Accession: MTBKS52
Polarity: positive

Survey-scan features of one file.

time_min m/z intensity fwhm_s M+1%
7.97 171.993 1.9e1 6 -
7.97 680.276 2.6e1 9 -
7.98 241.885 2.0e1 6 -
7.98 115.967 1.9e1 5 -
7.98 303.884 1.1e1 4 -
7.98 201.005 1.1e1 5 -
7.98 130.008 9.4e0 4 -
7.98 548.276 8.1e0 6 -
7.99 102.093 9.1e0 4 -
8.00 302.266 1.9e1 4 -
8.01 143.958 1.9e1 6 -
8.02 112.985 6.2e0 4 -
8.02 182.989 2.9e1 5 -
8.02 679.280 2.3e1 4 -
8.02 332.646 8.1e0 7 -
8.03 602.344 2.0e1 3 -
8.03 551.314 1.9e1 4 -
8.03 159.966 1.4e1 4 -
8.03 176.977 6.1e0 5 -
8.04 169.982 2.4e1 17 -
8.04 100.509 2.3e1 18 -
8.04 112.963 1.7e1 4 -
8.04 126.954 7.1e0 8 -
8.05 159.970 1.5e1 4 -
8.07 154.992 2.4e1 8 -
8.08 156.968 1.9e1 5 -
8.08 140.994 1.3e1 7 -
8.09 149.028 1.3e1 6 -
8.09 117.934 9.1e0 3 -
8.09 253.902 5.1e0 4 -
8.13 137.989 8.1e0 4 -
8.13 110.520 5.1e0 7 -
8.13 184.987 2.1e1 4 19
8.13 147.965 8.1e0 4 -
8.13 208.937 5.1e0 3 -
8.14 171.994 1.9e1 5 -
8.16 117.964 1.3e1 5 -
8.16 114.970 1.1e1 6 -
8.16 130.012 8.1e0 4 -
8.16 144.984 7.1e0 7 -
8.19 241.883 2.5e1 3 -
8.19 149.021 1.0e1 2 -
8.19 139.987 2.4e1 7 -
8.19 149.964 1.0e1 4 -
8.19 102.019 5.1e0 6 -
8.20 154.997 3.0e1 5 -
8.20 111.984 2.9e1 13 -
8.22 158.006 1.2e1 4 -
8.23 112.517 1.1e1 4 -
8.27 115.966 2.2e1 16 -
8.28 111.520 2.1e1 10 -
8.28 282.914 7.1e0 4 -
8.30 313.906 7.1e0 4 -
8.30 101.010 6.1e0 3 -
8.30 143.962 1.8e1 9 -
8.30 117.961 1.5e1 8 -
8.30 112.971 8.6e0 3 -
8.31 165.991 9.1e0 4 -
8.31 149.134 5.1e0 4 -
8.32 241.889 1.7e1 4 -
8.32 160.979 6.1e0 3 -
8.32 295.226 5.1e0 5 -
8.33 137.968 8.1e0 4 -
8.34 100.511 2.6e1 15 -
8.34 113.021 1.3e1 4 -
8.35 184.986 2.5e1 4 -
8.35 143.959 2.0e1 6 -
8.36 115.964 2.0e1 13 -
8.37 111.985 2.7e1 9 -
8.37 169.983 2.0e1 11 -
8.38 171.993 1.6e1 6 -
8.40 241.885 2.1e1 2 -
8.41 110.021 3.0e1 6 -
8.41 112.516 7.1e0 5 -
8.41 110.523 5.1e0 6 -
8.41 112.962 1.7e1 12 -
8.41 142.972 1.3e1 6 -
8.41 113.016 1.0e1 12 -
8.42 112.958 1.5e1 5 -
8.42 114.969 1.2e1 7 -
8.42 125.962 5.1e0 4 -
8.43 115.969 2.2e1 4 -
8.44 156.978 1.5e1 5 -
8.44 165.988 1.5e1 4 -
8.44 112.523 1.0e1 3 -
8.44 223.993 6.1e0 5 -
8.44 131.975 6.1e0 4 -
8.45 117.937 7.9e0 4 -
8.46 145.937 1.6e1 9 -
8.46 153.012 6.1e0 4 -
8.47 140.994 1.1e1 6 -
8.49 154.997 1.8e1 4 -
8.49 111.522 1.7e1 8 -
8.49 497.311 1.1e1 6 -
8.49 213.888 5.1e0 6 -
8.50 110.019 3.1e1 70 -
8.51 110.519 9.1e0 2 -
8.51 228.191 5.1e0 3 -
8.52 109.519 5.1e0 3 -
8.53 115.968 2.5e1 4 -
8.53 114.974 1.0e1 6 -
8.54 145.927 1.7e1 5 -
8.57 111.524 2.2e1 5 -
8.57 258.888 1.9e1 5 -
8.59 241.884 2.9e1 11 -
8.59 182.984 2.9e1 8 -
8.59 113.015 1.0e1 6 -
8.59 101.071 6.1e0 7 -
8.60 165.987 1.4e1 6 -
8.60 117.959 1.0e1 8 -
8.62 111.519 1.5e1 4 -
8.62 138.982 8.1e0 4 -
8.63 153.008 6.1e0 12 -
8.63 127.970 5.1e0 4 -
8.63 154.991 3.3e1 18 -
8.65 111.984 2.3e1 9 -
8.65 153.984 1.1e1 4 -
8.66 115.964 2.3e1 8 -
8.66 101.013 8.1e0 3 -
8.66 101.506 5.1e0 4 -
8.67 113.019 7.1e0 4 -
8.69 112.515 1.1e1 5 -
8.69 242.885 7.1e0 6 -
8.70 156.979 1.9e1 6 -
8.70 117.966 7.1e0 3 -
8.71 176.973 8.1e0 2 -
8.72 241.888 2.5e1 5 -
8.72 236.938 6.0e0 4 -
8.73 171.995 1.6e1 9 -
8.73 100.013 6.1e0 4 -
8.74 115.967 2.5e1 15 -
8.74 169.976 2.1e1 8 -
8.74 140.997 1.5e1 7 -
8.74 114.011 6.1e0 5 -
8.74 127.969 6.1e0 4 -
8.75 100.509 2.3e1 27 -
8.75 101.075 6.1e0 5 -
8.76 139.993 2.9e1 5 -
8.78 223.992 9.3e0 6 -
8.78 213.890 5.1e0 5 -
8.78 101.507 5.1e0 4 -
8.79 286.904 7.1e0 3 -
8.79 143.956 1.4e1 7 -
8.80 108.960 6.1e0 3 -
8.82 275.204 1.7e1 7 -
8.83 144.985 8.3e0 10 -
8.83 117.935 7.1e0 4 -
8.84 111.522 2.2e1 17 -
8.84 112.963 2.0e1 7 -
8.84 113.020 1.2e1 4 -
8.85 139.990 2.9e1 7 -
8.86 159.969 1.4e1 4 -
8.87 156.972 2.1e1 8 -
8.88 199.990 8.1e0 4 -
8.88 137.984 6.1e0 5 -
8.89 100.019 7.1e0 6 -
8.89 139.025 5.1e0 4 -
8.90 102.098 7.1e0 4 -
8.90 112.516 9.0e0 4 -
8.91 110.020 2.9e1 8 -
8.91 113.018 1.1e1 5 -
8.91 259.898 9.1e0 6 -
8.94 143.961 2.8e1 5 -
8.94 184.986 2.4e1 21 -
8.94 137.966 5.1e0 4 -
8.95 111.983 2.7e1 5 -
8.95 154.991 2.7e1 6 -
8.95 112.523 1.2e1 5 -
8.95 100.015 9.1e0 5 -
8.95 153.000 7.1e0 5 -
8.96 101.010 7.1e0 3 -
8.96 116.974 5.1e0 3 -
8.97 115.963 2.2e1 3 -
8.97 169.977 2.1e1 5 -
8.97 102.013 6.1e0 5 -
8.98 182.982 2.9e1 4 -
8.98 113.016 1.3e1 3 -
8.99 127.038 8.1e0 7 -
9.00 405.222 4.4e1 6 -
9.00 201.007 2.2e1 3 -
9.01 281.103 3.9e1 5 -
9.01 826.276 3.2e1 8 -
9.01 366.048 3.2e1 9 -
9.01 796.328 1.6e1 4 -
9.01 199.989 7.1e0 6 -
9.01 369.177 2.8e1 4 -
9.01 193.089 1.2e1 7 -
9.01 491.104 1.1e1 4 -
9.02 490.246 1.3e1 5 -
9.02 192.995 7.1e0 6 -
9.02 588.032 7.0e0 4 -
9.03 419.228 3.9e1 11 -
9.03 114.975 8.4e0 5 -
9.04 425.133 2.4e1 4 -
9.04 476.260 9.1e0 6 -
9.04 426.144 6.1e0 5 -
9.04 291.208 5.5e0 4 -
9.05 112.961 1.5e1 10 -
9.06 130.010 7.1e0 3 -
9.07 139.992 2.6e1 7 -
